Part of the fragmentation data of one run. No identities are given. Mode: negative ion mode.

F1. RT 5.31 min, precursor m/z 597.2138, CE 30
150.057		47;
244.083		1000

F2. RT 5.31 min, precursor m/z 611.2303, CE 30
150.057		38;
244.083		1000;
513.107		21

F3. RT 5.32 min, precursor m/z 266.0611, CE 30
149.054		510;
166.051		898;
206.028		1000

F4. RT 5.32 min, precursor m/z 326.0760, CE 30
59.015		64;
108.043		174;
112.042		44;
122.063		231;
141.008		249;
150.054		1000;
166.046		513;
167.059		162;
182.083		226;
193.025		58;
205.011		240;
209.009		484;
224.033		313;
244.089		131;
248.049		264;
249.013		727;
264.033		544

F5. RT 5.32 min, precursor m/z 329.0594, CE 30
61.990		803;
126.057		458;
150.054		1000;
167.055		352;
244.085		850;
248.985		429

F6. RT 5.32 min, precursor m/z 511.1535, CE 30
150.058		141;
167.062		47;
182.084		52;
200.094		52;
226.073		62;
244.082		1000;
248.055		65;
266.067		71;
493.133		30;
511.153		354

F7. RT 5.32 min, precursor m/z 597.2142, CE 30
150.057		40;
244.084		1000

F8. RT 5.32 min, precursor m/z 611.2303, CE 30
150.055		29;
244.084		1000

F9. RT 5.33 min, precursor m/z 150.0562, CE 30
121.031		1000

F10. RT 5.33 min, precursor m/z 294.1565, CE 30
57.035		123;
59.015		1000;
89.025		307;
91.036		104;
193.078		302

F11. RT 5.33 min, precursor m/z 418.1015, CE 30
127.065		36;
135.031		94;
135.039		56;
145.008		107;
145.019		39;
150.056		493;
167.054		146;
168.067		63;
185.072		109;
200.095		68;
244.086		1000;
358.044		396

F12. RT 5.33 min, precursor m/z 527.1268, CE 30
150.057		142;
182.081		24;
226.069		31;
244.084		1000;
527.132		22

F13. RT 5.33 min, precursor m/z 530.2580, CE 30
151.058		16;
244.086		30;
245.084		90;
486.225		113;
486.249		28;
500.238		172;
500.261		57;
530.257		1000

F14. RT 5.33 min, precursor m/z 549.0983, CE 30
108.052		637;
244.088		239;
473.082		1000

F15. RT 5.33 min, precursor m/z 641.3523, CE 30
495.298		28;
537.309		142;
567.324		20;
579.287		25;
579.318		237;
597.328		1000;
611.346		39;
639.291		21;
641.352		225

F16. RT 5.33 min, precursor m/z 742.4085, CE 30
329.181		5;
698.385		196;
698.426		8;
724.408		33;
742.410		1000

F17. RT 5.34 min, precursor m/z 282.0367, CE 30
69.036		23;
71.013		24;
80.967		38;
84.048		52;
98.024		34;
108.045		109;
110.059		130;
112.037		54;
136.992		56;
139.051		53;
148.035		55;
149.049		45;
150.059		80;
152.037		28;
154.020		70;
165.992		22;
166.052		1000;
167.082		37;
168.064		37;
200.056		24;
209.012		290;
223.015		25;
224.034		42;
237.998		52;
249.006		27

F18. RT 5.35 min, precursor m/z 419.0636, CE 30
84.995		52;
112.987		188;
145.014		1000;
182.916		44;
231.036		38;
244.087		36;
320.828		39;
331.059		57;
359.043		506;
419.067		686

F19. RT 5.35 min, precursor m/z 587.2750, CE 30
60.991		20;
145.015		41;
557.257		81;
557.286		30;
569.285		61;
569.328		61;
587.277		1000

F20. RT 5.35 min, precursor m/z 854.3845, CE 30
780.576		718;
851.667		1000

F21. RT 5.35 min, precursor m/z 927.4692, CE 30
795.435		13;
839.444		14;
854.406		8;
883.411		8;
883.448		29;
883.466		14;
927.479		1000

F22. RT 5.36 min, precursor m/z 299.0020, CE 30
59.014		732;
59.986		47;
60.991		67;
98.949		666;
102.971		22;
157.035		92;
182.919		35;
198.897		273;
201.028		232;
223.025		64;
236.862		1000

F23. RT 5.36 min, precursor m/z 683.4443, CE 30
595.245		15;
595.279		26;
623.264		10;
665.282		22;
683.444		1000

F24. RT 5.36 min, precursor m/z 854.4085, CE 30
156.988		8;
594.706		13;
670.722		13;
854.411		1000

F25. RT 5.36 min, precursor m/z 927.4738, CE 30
795.406		10;
883.447		61;
883.485		30;
924.526		8;
927.483		1000

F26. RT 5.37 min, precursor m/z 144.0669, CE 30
99.928		1000

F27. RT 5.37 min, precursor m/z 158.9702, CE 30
59.014		1000;
60.993		145

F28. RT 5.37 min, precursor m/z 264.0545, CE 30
59.015		1000;
89.024		259

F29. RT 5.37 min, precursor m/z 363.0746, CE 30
100.947		23;
112.988		38;
145.014		227;
236.864		22;
238.860		1000;
243.034		40;
303.059		122;
363.078		49

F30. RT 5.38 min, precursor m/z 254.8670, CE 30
59.014		1000;
100.976		23;
198.896		46

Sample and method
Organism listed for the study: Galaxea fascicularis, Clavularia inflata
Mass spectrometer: ABI Sciex 6600 TripleTOF
Study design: Two symbiotic corals, the stony coral Galaxea fascicularis and the soft coral Clavularia inflata, were exposed to acute heat stress (33 °C for 72 h) or kept at 27 °C. Whole holobiont metabolomes were compared to identify lineage-specific thermal responses.
Sample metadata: time: 72 h; treatment: heat stress (33 °C); method: HILIC, negative mode; material: whole coral holobiont; chromatography: HILIC; ACQUITY UPLC BEH Amide (100 x 2.1mm,1.7um)
Title: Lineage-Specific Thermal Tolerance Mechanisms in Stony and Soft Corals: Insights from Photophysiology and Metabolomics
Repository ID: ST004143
